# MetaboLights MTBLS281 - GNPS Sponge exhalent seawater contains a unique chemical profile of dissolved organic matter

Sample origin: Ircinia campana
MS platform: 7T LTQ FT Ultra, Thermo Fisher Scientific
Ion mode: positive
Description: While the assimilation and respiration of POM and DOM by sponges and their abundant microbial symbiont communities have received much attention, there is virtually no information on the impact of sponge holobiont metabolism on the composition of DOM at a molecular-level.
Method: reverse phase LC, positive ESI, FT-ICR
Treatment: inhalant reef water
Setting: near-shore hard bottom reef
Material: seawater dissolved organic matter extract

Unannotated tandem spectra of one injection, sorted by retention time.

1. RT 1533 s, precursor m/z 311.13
- dominant (above 25% of base peak): 293.094; 265.097; 267.942; 294.028; 283.189
- intermediate (5-25%): 275.231; 266.185; 251.031; 255.025; 225.036; 217.253; 279.123; 111.116; 223.031; 198.948; 214.120; 269.161; 197.203; 267.073; 211.104; 126.129; 187.167; 182.879
- minor (below 5%): 166.080; 191.799; 219.818; 238.983

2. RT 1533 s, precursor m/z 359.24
- dominant (above 25% of base peak): 341.109; 342.250; 315.100; 313.116; 299.255
- intermediate (5-25%): 288.135; 301.329; 331.278; 323.267; 219.185; 344.203; 340.403; 300.254; 317.001; 316.312; 263.328; 213.955; 314.165; 198.916; 136.970; 191.977; 243.081; 291.151; 247.202; 324.342; 297.005; 307.191; 332.202; 303.299; 298.223; 304.127; 306.237; 302.220; 279.245; 202.128; 327.308

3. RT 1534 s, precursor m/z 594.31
- dominant (above 25% of base peak): 576.999; 576.200; 551.092; 448.008; 550.355; 507.370; 559.379; 447.348; 420.277; 519.555
- intermediate (5-25%): 564.185; 474.158; 493.060; 367.994; 514.531; 327.972; 521.195; 535.248; 402.424; 497.355; 548.392; 454.283; 311.181; 235.909; 321.042; 466.156; 394.475; 509.144; 426.417; 404.043; 575.540; 273.036; 482.175; 539.126; 421.371; 416.321

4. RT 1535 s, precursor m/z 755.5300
- dominant (above 25% of base peak): 737.050; 696.370; 737.918; 695.370; 572.612; 686.869; 571.293; 594.502; 608.927; 609.501; 383.216; 675.051; 738.531
- intermediate (5-25%): 526.279; 335.365; 713.324; 405.280; 629.904; 425.249; 471.443; 724.738; 309.154; 511.371; 677.872; 433.000; 584.084; 522.121; 488.166; 357.136; 699.535; 719.217; 709.533; 389.373; 595.449
- minor (below 5%): 258.083

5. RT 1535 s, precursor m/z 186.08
- dominant (above 25% of base peak): 168.017; 143.977; 125.847
- intermediate (5-25%): 169.147; 142.051; 138.060; 158.063; 129.969; 140.140
- minor (below 5%): 127.002

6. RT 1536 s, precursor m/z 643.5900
- dominant (above 25% of base peak): 626.165; 599.235; 625.190; 481.562; 311.244; 574.864; 545.471; 634.064; 475.155; 582.691; 458.411; 421.228; 522.931; 571.397; 470.567; 598.085; 527.675; 524.274
- intermediate (5-25%): 314.083; 313.140; 597.065; 540.252; 533.404; 293.348; 358.397; 440.926; 587.405; 462.057; 333.318; 576.554; 446.085; 390.099; 568.265; 608.485; 497.119; 528.207

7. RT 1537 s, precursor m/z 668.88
- dominant (above 25% of base peak): 650.326; 311.122; 375.142; 603.293; 495.869; 622.830; 526.281; 230.158; 610.231; 624.417; 462.801; 577.411; 584.021; 623.463; 289.191; 435.483
- intermediate (5-25%): 537.500; 322.035; 638.485; 266.064; 608.234; 600.724; 596.890; 573.094; 466.896; 508.172; 371.308; 428.984; 390.122; 625.264; 440.361; 509.294; 593.312; 227.181; 640.831; 282.949

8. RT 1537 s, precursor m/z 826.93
- dominant (above 25% of base peak): 809.380; 808.339; 798.929; 785.281; 623.506; 539.373; 798.138; 663.331; 439.416; 468.031; 782.329; 641.447; 769.180; 794.865; 746.066
- intermediate (5-25%): 560.919; 792.261; 469.159; 525.294; 537.867; 532.111; 418.219; 446.864; 459.278; 331.367; 510.883; 363.195; 669.500
- minor (below 5%): 665.417

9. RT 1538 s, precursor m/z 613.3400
- dominant (above 25% of base peak): 595.351; 551.315; 437.228; 556.050; 325.097; 594.549; 539.303; 383.151; 577.022; 286.914; 569.253
- intermediate (5-25%): 463.308; 541.388; 533.282; 570.795; 451.067; 530.736; 402.282; 596.253; 507.337; 449.060; 584.483; 554.347; 477.559; 453.078; 578.532; 372.235; 561.514; 300.121; 545.174; 515.315; 381.063; 540.372; 505.038; 296.912; 485.695

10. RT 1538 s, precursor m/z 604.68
- dominant (above 25% of base peak): 586.315; 523.930; 587.237
- intermediate (5-25%): 568.120; 337.413; 560.393; 561.152; 595.947; 558.211; 577.313; 503.190; 579.148; 349.757; 541.987; 545.471; 457.234; 442.271; 522.093; 495.191; 459.099; 516.316; 562.031; 519.228; 399.177; 317.286; 563.219; 292.190; 544.873; 429.326; 327.235; 290.343; 400.820; 525.101; 487.415; 231.028; 546.309

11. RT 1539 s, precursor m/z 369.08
- dominant (above 25% of base peak): 311.083; 351.180; 350.246; 324.244
- intermediate (5-25%): 340.047; 342.198; 352.262; 325.136; 308.929; 323.388; 295.068; 336.208; 277.189; 269.152; 306.212; 212.181; 310.154; 215.050; 252.286; 341.161; 337.118; 265.104; 256.257; 240.188; 319.016; 232.274; 287.280; 208.822; 313.941; 305.200; 339.362; 293.253; 312.147; 233.242
- minor (below 5%): 220.084; 245.078

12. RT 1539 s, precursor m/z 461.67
- dominant (above 25% of base peak): 443.075; 444.246; 417.264; 418.192; 416.103
- intermediate (5-25%): 434.225; 400.493; 428.887; 337.200; 445.509; 386.286; 402.475; 359.128; 393.011; 414.036; 231.121; 433.192; 403.386; 420.406; 276.237; 202.080; 341.924; 289.130; 376.242; 414.893; 396.256; 277.006; 379.085; 384.138; 374.142; 351.369; 257.151; 364.436; 343.115; 415.449; 368.115

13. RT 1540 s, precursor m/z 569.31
- dominant (above 25% of base peak): 551.046; 525.198; 552.450; 522.798; 501.191; 487.238; 273.268; 550.315
- intermediate (5-25%): 441.004; 440.019; 523.336; 509.172; 410.413; 392.920; 481.159; 524.370; 551.665; 488.327; 542.475; 537.481; 429.150; 508.393; 541.627; 531.545; 449.084; 533.519; 452.116; 424.430; 483.179; 490.247; 454.170; 326.280; 252.242; 528.074; 303.144; 311.235

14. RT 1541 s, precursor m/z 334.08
- dominant (above 25% of base peak): 316.109; 315.243; 306.342; 289.064
- intermediate (5-25%): 275.128; 270.096; 288.028; 318.974; 287.027; 317.202; 297.205; 307.211; 189.156; 301.928; 200.113; 290.181; 206.235; 305.158; 178.106; 251.232; 210.091; 203.139; 173.959; 259.989; 249.251; 273.990; 292.271; 318.187; 266.742; 243.177; 278.279; 301.081; 187.076; 205.209
- minor (below 5%): 242.264; 268.151

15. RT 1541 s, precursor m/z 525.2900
- dominant (above 25% of base peak): 507.133; 481.290; 508.296; 489.360; 424.962; 463.378
- intermediate (5-25%): 393.421; 321.967; 456.942; 467.402; 482.185; 468.249; 497.123; 427.173; 259.149; 326.944; 479.206; 291.337; 359.413; 308.095; 350.938; 343.175; 465.422; 389.296; 444.467; 422.467; 404.906; 196.232; 367.302; 384.000; 423.092; 305.326; 437.166; 317.232; 260.311; 355.396

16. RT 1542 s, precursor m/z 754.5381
- dominant (above 25% of base peak): 695.375
- intermediate (5-25%): 571.184; 710.211; 467.362; 665.062; 673.831; 738.951
- minor (below 5%): 571.864; 454.210; 440.072; 531.314

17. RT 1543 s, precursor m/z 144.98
- dominant (above 25% of base peak): 103.858
- intermediate (5-25%): 84.962; 127.069; 98.990; 126.140; 88.023
- minor (below 5%): 115.011

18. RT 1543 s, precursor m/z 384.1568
- dominant (above 25% of base peak): 366.132; 367.110
- intermediate (5-25%): 342.083; 338.212; 322.082; 368.277; 257.042; 356.287; 297.065; 340.182; 258.088; 296.221; 274.148; 324.126; 365.316; 305.320; 298.239; 327.176; 352.138; 284.209; 159.904; 313.976; 240.780; 208.081; 272.061; 259.097; 339.133
- minor (below 5%): 278.898; 165.955; 313.061; 183.988; 320.316; 289.971; 280.241; 267.289; 213.985

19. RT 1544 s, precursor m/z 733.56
- dominant (above 25% of base peak): 496.982; 704.610; 697.240; 714.816; 551.978; 715.431; 702.970; 671.372; 432.971; 477.382; 651.803; 438.890; 355.262; 483.289; 412.405; 689.193; 387.157; 654.238; 594.116; 633.847; 445.306; 409.023; 660.870
- intermediate (5-25%): 635.037; 574.074; 561.030; 410.362; 384.964; 605.702; 649.196; 463.953; 443.544; 444.532; 570.135; 270.207; 655.032

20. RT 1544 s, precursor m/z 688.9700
- dominant (above 25% of base peak): 652.337; 416.350; 671.357; 670.834; 390.070; 643.105; 568.384; 620.745; 522.271; 469.522; 485.257; 644.532; 679.336; 653.127; 569.800; 379.064; 499.676; 372.418; 628.003
- intermediate (5-25%): 470.331; 628.582; 303.967; 513.221; 399.418; 305.271; 574.202; 510.568; 660.850; 555.160; 405.325; 301.897; 629.285; 627.447; 585.625; 434.870; 466.493

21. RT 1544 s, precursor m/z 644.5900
- dominant (above 25% of base peak): 626.136; 627.260; 626.653; 583.112; 585.314; 635.936; 277.242; 601.359; 600.106; 470.253; 581.904; 426.280; 449.243
- intermediate (5-25%): 433.133; 545.011; 470.983; 455.363; 586.355; 529.807; 545.871; 507.368; 570.433; 365.203; 459.116; 525.161; 483.234; 509.209; 375.144; 551.417; 598.201; 599.064; 247.199; 440.078; 468.175; 552.208; 484.506

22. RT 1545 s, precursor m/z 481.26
- dominant (above 25% of base peak): 463.002; 464.101; 462.122
- intermediate (5-25%): 435.144; 438.238; 419.133; 434.244; 418.172; 437.439; 327.162; 444.926; 393.359; 422.318; 338.109; 454.270; 412.985; 421.676; 423.311; 219.994; 396.659; 405.015; 399.097; 386.366; 147.837; 409.131; 444.232; 303.217; 442.432; 212.182; 318.232; 236.011; 388.364; 188.962; 411.305; 394.190; 401.286

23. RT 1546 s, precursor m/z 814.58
- dominant (above 25% of base peak): 778.172; 754.835; 477.081; 796.186; 498.194; 547.161; 533.056; 686.181
- intermediate (5-25%): 666.805; 491.232; 457.298; 624.383; 731.990; 425.862; 769.288; 772.399; 316.977; 457.948; 767.462; 594.037; 445.287; 631.421; 526.200; 336.207; 734.296; 486.193; 729.364; 487.286; 583.391; 770.220; 480.129; 783.034; 378.119; 655.282
- minor (below 5%): 797.000

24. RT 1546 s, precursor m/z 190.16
- dominant (above 25% of base peak): 172.034; 149.107; 173.161; 162.165; 175.139; 146.939; 133.927; 123.004
- intermediate (5-25%): 148.033; 121.101; 161.197; 108.083; 163.116; 131.113; 108.914; 144.852; 158.076; 176.122; 170.115; 118.083
- minor (below 5%): 110.037

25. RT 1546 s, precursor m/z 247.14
- dominant (above 25% of base peak): 229.045; 230.077; 218.974
- intermediate (5-25%): 202.193; 201.180; 123.963; 204.087; 205.017; 187.093; 203.125; 220.002; 231.079; 177.098; 149.075; 190.232; 150.996; 177.983; 175.159; 217.118
- minor (below 5%): 188.107

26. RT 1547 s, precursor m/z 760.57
- dominant (above 25% of base peak): 742.305; 690.359; 554.716; 237.917; 743.356; 724.228; 701.289; 715.989; 504.414; 717.176
- intermediate (5-25%): 568.897; 649.979; 708.337; 625.002; 597.837; 324.071; 429.341; 715.445; 381.973; 389.013; 703.408; 332.124; 474.280; 515.458; 365.798; 401.193; 387.037; 342.949; 390.195; 658.040; 290.302; 452.369

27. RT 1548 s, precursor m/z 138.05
- dominant (above 25% of base peak): 109.914; 96.948; 121.067
- intermediate (5-25%): 108.080; 56.044; 110.903; 68.971; 82.953

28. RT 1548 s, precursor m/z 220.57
- dominant (above 25% of base peak): 203.110; 202.032; 204.049; 178.027
- intermediate (5-25%): 174.133; 192.045; 177.147; 161.003; 176.135; 205.041; 179.156; 175.138; 149.910; 161.952; 193.026; 120.024; 206.094; 187.902; 164.126; 94.013; 145.051
- minor (below 5%): 138.895; 147.115; 110.035; 163.144

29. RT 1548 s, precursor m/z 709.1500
- dominant (above 25% of base peak): 691.271; 665.298; 681.557; 637.392; 271.209; 663.209; 399.072; 585.490; 667.354
- intermediate (5-25%): 375.047; 567.303; 673.148; 638.016; 662.515; 479.561; 522.061; 359.177; 619.405; 630.169; 564.989; 633.255; 521.116; 552.867; 565.674; 588.797; 369.287; 417.028; 501.282; 519.206; 419.167; 484.774; 251.128; 507.390; 331.137; 589.441; 563.284

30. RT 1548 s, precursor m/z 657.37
- dominant (above 25% of base peak): 639.287; 601.101
- intermediate (5-25%): 613.315; 470.154; 594.780; 512.107; 548.252; 279.124; 610.768; 641.461; 569.254; 429.296; 318.223; 371.355; 612.075; 351.174; 416.230; 571.990; 525.407; 355.226; 609.226; 638.480; 626.181; 362.065; 369.063; 589.196; 621.085; 480.195; 528.229; 527.110; 241.094
- minor (below 5%): 614.400; 363.200; 603.163; 629.281; 529.407

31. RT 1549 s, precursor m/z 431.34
- dominant (above 25% of base peak): 413.249
- intermediate (5-25%): 371.261; 387.255; 394.927; 414.289; 386.218; 372.293; 357.319
- minor (below 5%): 362.652; 389.071; 385.141

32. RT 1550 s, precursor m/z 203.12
- dominant (above 25% of base peak): 185.153; 175.135; 157.131; 174.006; 188.239; 162.050; 109.041
- intermediate (5-25%): 161.043; 159.977; 142.908; 186.144; 120.121; 162.904; 159.132; 123.039; 167.205
- minor (below 5%): 176.161

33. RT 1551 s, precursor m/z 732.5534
- dominant (above 25% of base peak): 688.399; 714.151; 685.989; 612.691; 715.820; 355.395; 689.217; 652.591; 675.342; 424.104; 700.419; 357.424; 478.181; 451.409; 482.158; 434.142
- intermediate (5-25%): 496.447; 614.561; 421.020; 440.199; 393.368; 407.487; 603.949; 596.584; 586.290; 674.363; 444.169; 392.282; 705.611; 328.283; 405.131; 423.118; 378.227; 493.875; 569.955; 468.167

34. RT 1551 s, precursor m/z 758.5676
- dominant (above 25% of base peak): 741.123; 617.367; 420.516; 676.421; 740.519; 726.383; 632.339; 639.533; 370.080; 556.314; 633.226; 655.404; 701.832; 389.134; 494.301; 712.607; 598.341; 528.076; 425.316; 426.888; 476.240; 622.426
- intermediate (5-25%): 714.372; 652.230; 631.487; 713.243; 722.162; 344.008; 437.359; 413.212; 493.463; 479.126; 500.193; 469.144; 353.969; 677.043

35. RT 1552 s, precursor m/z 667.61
- dominant (above 25% of base peak): 649.039; 650.279; 621.145; 624.301; 547.161; 629.310; 491.267; 372.873; 631.527; 591.973
- intermediate (5-25%): 444.010; 580.162; 380.915; 649.540; 384.828; 625.406; 610.030; 561.732; 356.150; 595.602; 565.232; 261.214; 423.290; 314.780; 639.155; 495.394; 607.383; 469.071; 479.393; 630.820; 628.531; 536.084; 622.232; 435.265; 417.336; 584.930

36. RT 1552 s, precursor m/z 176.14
- dominant (above 25% of base peak): 134.069; 158.083; 159.091; 160.966; 134.946; 109.035
- intermediate (5-25%): 147.997; 121.036; 120.106; 93.972; 118.091; 133.030; 131.992; 162.029; 140.066; 149.003; 90.120
- minor (below 5%): 104.959; 106.128

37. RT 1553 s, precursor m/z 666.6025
- dominant (above 25% of base peak): 623.249; 649.159; 505.249; 587.404; 594.559; 648.574; 547.233; 592.817; 598.333; 413.439; 631.727; 620.074; 461.907; 602.149; 647.960; 621.300
- intermediate (5-25%): 609.580; 520.137; 504.305; 530.508; 328.219; 622.283; 485.489; 526.984; 565.456; 275.057; 344.406; 471.451; 490.203; 336.240; 606.372; 280.868; 428.411; 334.121; 346.345; 519.118

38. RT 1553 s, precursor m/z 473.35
- dominant (above 25% of base peak): 413.251; 431.261; 455.247; 456.262
- intermediate (5-25%): 430.083; 429.266; 437.198; 427.266; 441.282; 454.395; 392.202; 446.191; 445.143; 412.134; 405.047; 415.214
- minor (below 5%): 416.145; 401.193; 357.231; 367.177; 313.386; 327.195; 167.020; 369.095

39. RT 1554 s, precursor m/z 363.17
- dominant (above 25% of base peak): 345.015; 251.195; 346.243
- intermediate (5-25%): 318.943; 326.895; 291.087; 320.997; 344.082; 320.239; 301.205; 318.300; 322.313; 334.235; 278.166; 347.768; 305.214; 207.250; 304.047; 317.704; 335.151; 303.155; 302.253; 173.108; 298.874; 307.037; 290.180; 227.090; 264.288; 187.173; 185.980; 313.253; 201.056; 231.157
- minor (below 5%): 160.171; 275.334; 295.110

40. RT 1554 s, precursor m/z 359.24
- dominant (above 25% of base peak): 341.168; 342.215
- intermediate (5-25%): 315.038; 332.103; 313.259; 314.194; 261.222; 330.174; 323.108; 299.993; 230.224; 205.077; 257.024; 181.052; 262.191; 331.202; 273.234; 299.006; 231.167; 289.197; 343.151; 286.266; 324.208; 326.998
- minor (below 5%): 203.182; 191.043; 316.301; 308.982; 290.745; 193.979; 301.233; 344.339; 284.326
